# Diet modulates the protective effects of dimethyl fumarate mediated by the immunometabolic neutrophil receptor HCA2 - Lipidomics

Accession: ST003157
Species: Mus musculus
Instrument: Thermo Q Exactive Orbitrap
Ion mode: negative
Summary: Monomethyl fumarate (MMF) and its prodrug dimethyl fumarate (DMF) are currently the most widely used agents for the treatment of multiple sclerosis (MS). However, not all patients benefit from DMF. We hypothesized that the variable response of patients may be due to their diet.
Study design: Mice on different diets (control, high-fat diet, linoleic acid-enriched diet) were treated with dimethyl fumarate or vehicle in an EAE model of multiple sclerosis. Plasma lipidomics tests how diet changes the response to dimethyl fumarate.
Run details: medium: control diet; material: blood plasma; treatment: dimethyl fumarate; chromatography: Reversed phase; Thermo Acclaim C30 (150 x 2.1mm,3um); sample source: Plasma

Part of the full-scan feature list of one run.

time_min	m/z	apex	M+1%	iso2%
9.89	919.5128	1.8e5	-	-
9.89	1781.1008	1.7e5	110	80
9.89	1760.1359	1.1e5	-	-
9.89	1829.1177	9.2e4	-	-
9.94	845.5286	3.6e5	-	-
9.94	1032.5391	3.0e5	72	-
9.94	832.5121	2.3e5	-	-
9.94	1112.5270	1.9e5	-	-
9.94	1001.5677	1.9e5	81	-
9.94	1100.5259	1.9e5	50	-
9.94	900.5003	1.4e5	-	-
9.94	1168.5151	1.1e5	-	-
9.94	1070.5587	9.9e4	-	-
10.00	764.5250	6.5e5	45	-
10.00	708.5473	3.9e5	-	-
10.00	916.5336	2.7e5	-	-
10.00	938.5351	2.6e5	46	-
10.00	888.6139	2.5e5	60	-
10.00	1006.5212	1.7e5	-	-
10.00	1074.5098	1.1e5	-	-
10.00	918.5474	9.2e4	-	-
10.05	816.5175	4.2e5	53	-
10.10	1016.5436	5.4e5	56	18
10.10	774.5448	4.9e5	-	-
10.10	726.5467	3.6e5	35	-
10.10	1084.5293	2.9e5	52	-
10.10	790.5405	2.1e5	-	-
10.10	798.5451	1.5e5	-	-
10.10	1734.1365	1.0e5	-	-
10.10	1220.5031	1.0e5	-	-
10.10	1574.1341	1.0e5	-	-
10.10	1723.1245	7.7e4	-	-
10.15	1020.5392	6.5e5	-	-
10.15	1042.5610	4.4e5	-	-
10.15	1588.1561	3.5e5	100	-
10.15	1679.1677	3.3e5	-	-
10.15	806.5377	3.2e5	-	-
10.15	786.5308	3.0e5	-	-
10.15	1656.1444	2.8e5	-	-
10.15	1746.1581	2.8e5	75	53
10.15	1156.5141	2.0e5	-	-
10.15	1626.1741	1.9e5	109	-
10.15	1596.1582	1.9e5	96	-
10.15	1743.1675	1.9e5	55	-
10.15	767.5447	1.9e5	-	-
10.15	1600.1618	1.8e5	87	-
10.15	826.5985	1.7e5	-	-
10.15	1665.1502	1.7e5	64	-
10.15	1814.1384	1.4e5	100	-
10.15	1856.1176	1.4e5	-	-
10.15	702.5460	1.2e5	-	-
10.15	1804.1274	1.1e5	-	-
10.21	752.5250	6.5e5	-	-
10.21	923.5844	5.9e5	-	-
10.21	762.5671	5.5e5	48	-
10.21	293.1759	5.1e5	-	-
10.21	990.5675	4.6e5	-	-
10.21	361.1634	4.3e5	-	-
10.21	1788.1341	2.1e5	100	-
10.21	1059.5597	1.3e5	63	-
10.21	1632.1959	1.2e5	104	-
10.28	1646.1726	5.7e5	100	64
10.28	1718.1595	4.9e5	101	60
10.28	1150.5419	4.3e5	-	-
10.28	664.3287	2.9e5	-	-
10.28	1731.1612	2.9e5	-	-
10.28	678.3804	2.6e5	-	-
10.28	1676.1835	2.4e5	-	-
10.28	2485.7416	2.1e5	-	-
10.28	1758.1576	1.4e5	-	-
10.28	992.5746	1.4e5	-	-
10.33	1677.1800	5.6e5	88	-
10.33	922.6187	5.6e5	58	-
10.33	1851.1650	5.4e5	-	-
10.33	1689.1912	5.4e5	-	-
10.33	895.5807	4.4e5	-	-
10.33	1662.1679	3.9e5	108	-
10.33	1704.1500	3.3e5	71	-
10.33	936.5487	3.0e5	-	-
10.33	907.6256	2.2e5	-	-
10.33	1637.1543	2.2e5	-	-
10.33	1691.1728	2.0e5	-	-
10.33	1771.1422	1.9e5	-	-
10.33	920.6028	1.0e5	-	-
10.39	911.5671	6.2e5	-	-
10.39	2515.7270	5.7e5	60	-
10.39	1721.1574	5.5e5	-	-
10.39	2513.7271	5.3e5	-	-
10.39	536.5051	5.0e5	-	-
10.39	1622.1750	4.9e5	107	-
10.39	773.5354	4.4e5	-	-
10.39	878.4785	4.0e5	-	-
10.39	955.5544	3.3e5	-	-
10.39	2582.7119	3.3e5	-	-
10.39	1723.1632	3.0e5	-	-
10.39	2415.6991	2.1e5	-	-
10.39	877.6474	2.0e5	-	-
10.39	1816.1233	1.9e5	-	-
10.39	2579.7367	1.5e5	-	-
10.39	819.5145	1.5e5	-	-
10.39	1858.1178	1.5e5	-	-
10.39	2585.7098	8.6e4	-	-
10.43	1749.1278	6.0e5	-	-
10.43	792.5763	5.1e5	-	-
10.43	914.5368	4.8e5	47	-
10.43	2540.7365	4.3e5	-	-
10.43	2471.7455	3.4e5	115	-
10.43	2347.7168	3.1e5	42	-
10.43	2345.7030	2.4e5	-	-
10.43	822.5852	2.1e5	-	-
10.43	2607.7163	1.7e5	-	-
10.43	2479.7175	1.2e5	-	-
10.50	1774.1446	5.4e5	122	69
10.50	1535.1751	4.7e5	124	-
10.50	1709.1661	4.3e5	-	-
10.50	1674.1097	4.3e5	102	-
10.50	892.5371	3.7e5	-	-
10.50	2371.7226	3.6e5	136	-
10.50	2439.7048	3.1e5	123	-
10.50	1548.1573	2.9e5	93	-
10.50	2533.7141	2.5e5	-	-
10.50	2474.7360	2.1e5	-	-
10.50	1574.1706	2.1e5	-	-
10.50	1577.1536	1.9e5	133	-
10.50	2436.7095	1.7e5	60	-
10.50	1599.1673	1.6e5	-	-
10.50	1572.1527	1.3e5	93	-
10.56	745.5039	6.6e5	45	-
10.56	2465.7208	4.5e5	141	99
10.56	2365.6936	4.2e5	122	-
10.56	1584.1222	4.0e5	109	77
10.56	804.4549	2.9e5	-	-
10.56	2535.7145	2.7e5	-	-
10.56	804.7225	2.1e5	-	-
10.56	2408.7072	1.6e5	-	-
10.56	1562.1371	1.4e5	114	-
10.60	750.5446	5.0e5	47	-
10.60	821.5649	4.2e5	-	-
10.60	796.5459	4.1e5	-	-
10.60	886.5829	3.9e5	-	-
10.60	1647.1527	3.6e5	68	-
10.60	1554.1237	2.5e5	113	103
10.60	934.5348	1.7e5	-	-
10.60	862.5356	1.4e5	-	-
10.67	2349.7345	6.6e5	102	-
10.67	1768.1156	6.2e5	99	-
10.67	1008.5405	5.3e5	67	-
10.67	2527.6762	3.7e5	130	92
10.67	2419.7294	3.6e5	57	-
10.67	1836.1026	2.2e5	103	-
10.67	2596.6739	2.2e5	-	-
10.72	2441.7221	6.0e5	142	-
10.72	2468.7405	4.9e5	-	-
10.72	767.6094	3.7e5	-	-
10.72	2509.7143	3.1e5	-	-
10.77	2491.7371	6.1e5	161	-
10.77	1689.1856	4.8e5	-	-
10.77	772.5784	4.5e5	-	-
10.77	808.5512	3.7e5	52	-
10.77	2289.4547	3.3e5	-	-
10.77	1604.1444	2.1e5	-	-
10.77	1002.5259	2.0e5	-	-
10.77	1794.1372	1.2e5	-	-
10.83	1601.1332	6.9e5	-	-
10.83	1678.2037	6.1e5	103	-
10.83	795.5166	4.8e5	65	-
10.83	274.9807	4.5e5	-	-
10.83	1572.0323	4.3e5	-	-
10.83	855.2624	3.8e5	51	-
10.83	1610.1375	3.5e5	-	-
10.83	1572.5300	2.8e5	-	-
10.83	847.5629	2.7e5	-	-
10.83	741.5904	2.7e5	-	-
10.83	1747.1906	2.4e5	-	-
10.83	2410.7153	2.0e5	96	-
10.83	2498.7704	2.0e5	160	-
10.83	1153.5880	1.8e5	96	-
10.83	1102.7724	1.6e5	-	-
10.83	2466.7518	1.4e5	-	-
10.83	272.3132	6.1e4	-	-
10.88	936.5971	5.6e5	51	-
10.88	854.4586	4.9e5	-	-
10.88	1654.1565	4.3e5	93	83
10.88	275.0921	3.3e5	-	-
10.88	1681.1743	2.8e5	-	-
10.88	274.8691	2.7e5	-	-
10.88	2490.7688	2.3e5	-	-
10.88	2914.0503	2.2e5	-	-
10.88	984.5529	2.1e5	-	-
10.88	821.5914	2.1e5	-	-
10.88	2463.7436	1.4e5	-	-
10.88	282.6457	1.0e5	-	-
10.94	2609.7345	6.5e5	-	-
10.94	2612.7467	4.5e5	-	-
10.94	700.5284	2.8e5	-	-
10.99	2519.7597	4.6e5	-	-
10.99	948.5961	4.1e5	61	-
10.99	1759.1891	3.8e5	-	-
11.05	1776.1570	5.8e5	-	-
11.05	1778.1654	5.7e5	-	-
11.05	2453.7810	5.4e5	-	-
11.05	2562.7415	5.0e5	84	-
11.05	793.6207	4.0e5	-	-
11.05	2517.7512	3.9e5	-	-
11.05	2497.7709	3.7e5	-	-
11.10	2430.7898	5.0e5	-	-
11.10	1675.1505	2.3e5	-	-
11.10	2375.7446	2.2e5	177	109
11.10	1078.7680	2.1e5	-	-
11.10	2459.7419	1.2e5	114	106
11.15	847.5832	6.2e5	60	-
11.15	1606.1542	5.4e5	105	79
11.15	267.0920	5.3e5	-	-
11.15	1615.9603	5.2e5	-	-
11.15	266.8691	4.7e5	61	-
11.15	797.5963	2.9e5	-	-
11.15	279.2327	2.7e5	-	-
11.15	404.2982	2.6e5	-	-
11.15	404.0472	2.5e5	-	-
11.15	266.9721	2.0e5	-	-
11.15	1746.1448	1.7e5	98	-
11.15	267.0836	1.6e5	-	-
11.15	274.5344	1.4e5	-	-
11.15	2565.7412	1.1e5	-	-
11.21	2416.7766	3.9e5	57	52
11.21	829.9443	3.4e5	109	-
11.21	1129.5933	3.1e5	-	-
11.21	1634.1782	2.3e5	88	-
11.21	960.5493	2.2e5	-	-
11.21	1661.2140	2.2e5	-	-
11.21	699.4963	2.1e5	-	-
11.21	1699.1843	2.0e5	-	-
11.21	2484.7653	1.3e5	-	-
11.21	274.6457	1.3e5	-	-
11.21	829.5786	1.1e5	-	-
11.21	266.8607	1.1e5	-	-
11.25	912.5928	5.8e5	45	-
11.25	581.5264	4.7e5	-	-
11.25	1648.1950	3.0e5	107	-
11.25	736.5259	2.6e5	-	-
11.25	838.5566	2.6e5	-	-
11.25	2391.7472	1.7e5	94	-
11.25	2487.7558	1.7e5	-	-
11.25	2434.7540	1.2e5	133	-
11.25	274.4224	9.6e4	-	-
11.30	2537.7349	7.2e5	165	-
11.30	1391.9278	4.8e5	104	54
11.30	1701.1617	2.6e5	-	-
11.30	758.5375	2.6e5	-	-
11.35	2407.7116	4.2e5	80	-
11.35	1576.1301	1.3e5	-	-
11.38	902.5161	5.6e5	51	-
11.38	1688.1044	4.1e5	111	66
11.38	792.5559	3.3e5	71	-
11.38	2605.7225	2.9e5	162	-
11.38	970.5039	2.8e5	61	-
11.38	1756.0855	2.8e5	97	47
11.38	1777.1612	2.3e5	-	-
11.38	1676.1516	1.7e5	-	-
11.38	2673.7020	1.6e5	157	-
11.38	724.5304	1.5e5	-	-
11.38	1659.1669	1.5e5	-	-
11.38	1717.1504	1.4e5	80	-
11.38	1028.5372	1.4e5	-	-
11.38	942.6091	1.1e5	-	-
11.38	930.5806	1.1e5	-	-
11.38	1810.1139	1.0e5	114	82
11.38	2529.7197	9.1e4	-	-
11.38	2631.7345	9.0e4	-	-
11.38	851.5649	8.4e4	-	-
11.42	1888.1316	5.5e5	96	60
11.42	1956.1197	3.0e5	95	55
11.42	1594.1443	2.6e5	108	-
11.42	980.5853	2.3e5	59	-
11.42	931.5502	2.0e5	45	-
11.42	915.5722	1.8e5	-	-
11.42	1662.1287	1.8e5	95	-
11.42	827.5648	1.8e5	-	-
11.42	902.5542	1.7e5	-	-
11.42	1742.1308	1.6e5	74	87
11.42	2742.6971	1.5e5	103	-
11.42	1769.1486	1.4e5	99	-
11.42	774.5457	1.4e5	-	-
11.42	1838.1413	1.3e5	-	-
11.42	1844.1461	1.3e5	103	-
11.42	1038.4897	1.1e5	-	-
11.42	2676.7117	1.1e5	-	-
11.42	1534.8603	1.1e5	-	-
11.42	798.6079	9.8e4	-	-
11.42	1480.8869	9.7e4	72	-
11.42	1197.5819	8.5e4	83	-
11.42	2811.6870	8.4e4	-	-
11.42	1902.1450	8.4e4	-	-
11.42	946.5807	7.9e4	-	-
11.42	921.6333	7.2e4	-	-
11.42	982.5427	6.0e4	-	-
11.48	876.5385	5.9e5	51	-
11.48	990.5694	3.4e5	57	-
11.48	888.5497	3.2e5	51	49
11.48	956.5397	2.8e5	48	43
11.48	1024.5270	2.3e5	-	-
11.48	960.5970	2.3e5	53	-
11.48	815.6328	1.9e5	-	-
11.48	1048.5711	1.8e5	55	-
11.48	872.5629	1.6e5	44	-
11.48	2024.1037	1.6e5	118	54
11.48	983.5576	1.4e5	-	-
11.48	1051.5450	1.4e5	66	-
11.48	1184.5490	1.3e5	-	-
11.48	1096.5254	1.3e5	-	-
11.48	1026.5290	1.1e5	-	-
11.48	1265.5658	1.0e5	-	-
11.48	1913.1339	9.7e4	-	-
11.48	405.1899	9.1e4	-	-
11.48	2092.0914	9.1e4	-	-
11.48	1726.1497	8.2e4	113	-
11.48	1010.5967	8.2e4	-	-
11.48	1879.1071	7.9e4	-	-
11.48	2094.0990	6.9e4	-	-
11.53	1170.5317	6.9e5	53	19
11.53	789.6158	6.1e5	47	-
11.53	1238.5166	3.5e5	68	-
11.53	944.5265	2.2e5	-	-
11.53	1306.5044	2.1e5	-	-
11.53	1058.5567	2.0e5	50	-
11.53	1618.9448	1.9e5	94	-
11.53	1092.5133	1.6e5	52	-
11.53	1012.5154	1.6e5	-	-
11.53	1116.5610	1.5e5	72	-
11.53	1126.5438	1.3e5	-	-
11.53	1374.4928	1.1e5	-	-
11.53	1119.5325	1.1e5	58	-
11.53	940.5553	8.1e4	-	-
11.53	1004.5834	6.5e4	-	-
11.59	792.5796	7.0e5	47	-
11.59	908.5994	3.9e5	57	-
11.59	879.6623	3.6e5	-	-
11.59	780.5934	3.0e5	47	-
11.59	976.5886	2.0e5	-	-
11.59	702.5461	1.9e5	40	-
11.59	729.5944	1.5e5	42	-
11.59	914.6537	9.9e4	-	-
11.59	732.5575	9.5e4	-	-
11.59	378.1539	5.9e4	-	-
11.64	946.5033	6.3e5	48	-
11.64	869.6108	4.4e5	-	-
11.64	1014.4915	3.5e5	-	-
11.64	1528.1349	2.9e5	100	51
11.64	818.5357	2.3e5	-	-
11.64	1664.1112	1.9e5	-	-
11.64	1002.6055	1.2e5	-	-
11.64	850.6448	7.5e4	-	-
11.68	906.6252	7.0e5	59	-
11.68	890.6279	3.1e5	47	-
11.68	1084.5713	2.6e5	62	-
11.68	934.6171	2.3e5	-	-
11.68	1623.1373	2.3e5	-	-
11.68	762.5126	2.2e5	-	-
11.68	954.5694	2.0e5	43	-
11.68	1152.5615	1.4e5	46	-
11.68	1720.2098	1.2e5	66	-
11.68	1022.5556	1.2e5	-	-
11.68	1982.1372	1.1e5	96	-
11.68	1652.2227	1.0e5	108	-
11.68	1789.2151	8.0e4	-	-
11.68	609.3427	5.4e4	-	-
11.74	800.5620	6.1e5	50	-
11.74	1642.2025	5.3e5	90	60
11.74	1016.5843	4.6e5	61	-
11.74	913.5831	4.6e5	-	-
11.74	758.5727	4.0e5	45	-
11.74	1710.1888	3.9e5	105	59
11.74	1472.8847	3.8e5	90	-
11.74	1692.2209	3.6e5	114	77
11.74	1554.1489	3.4e5	95	-
11.74	886.5823	3.1e5	48	-
11.74	980.6762	3.1e5	69	-
11.74	1778.1753	2.9e5	96	63
11.74	1760.2102	2.5e5	125	74
11.74	1631.2101	2.0e5	-	-
11.74	1846.1643	1.9e5	116	62
11.74	1666.2063	1.8e5	111	-
11.74	728.5624	1.6e5	-	-
11.74	1828.1967	1.6e5	106	95
11.74	873.6714	1.6e5	-	-
11.74	788.5471	1.6e5	-	-
11.74	1734.1937	1.5e5	102	-
11.74	1802.1807	1.4e5	97	-
11.74	1676.2263	1.4e5	115	-
11.74	1914.1492	1.3e5	126	83
11.74	1896.1846	1.2e5	-	-
11.74	1744.2131	1.2e5	-	-
11.74	1965.1720	1.1e5	-	-
11.74	1746.2230	9.9e4	-	-
11.74	986.5673	9.5e4	-	-
11.74	1871.1695	9.4e4	-	-
11.74	1898.1873	8.0e4	-	-
11.74	1605.1950	6.7e4	-	-
11.74	2145.1296	6.0e4	-	-
11.80	1804.1898	6.6e5	109	62
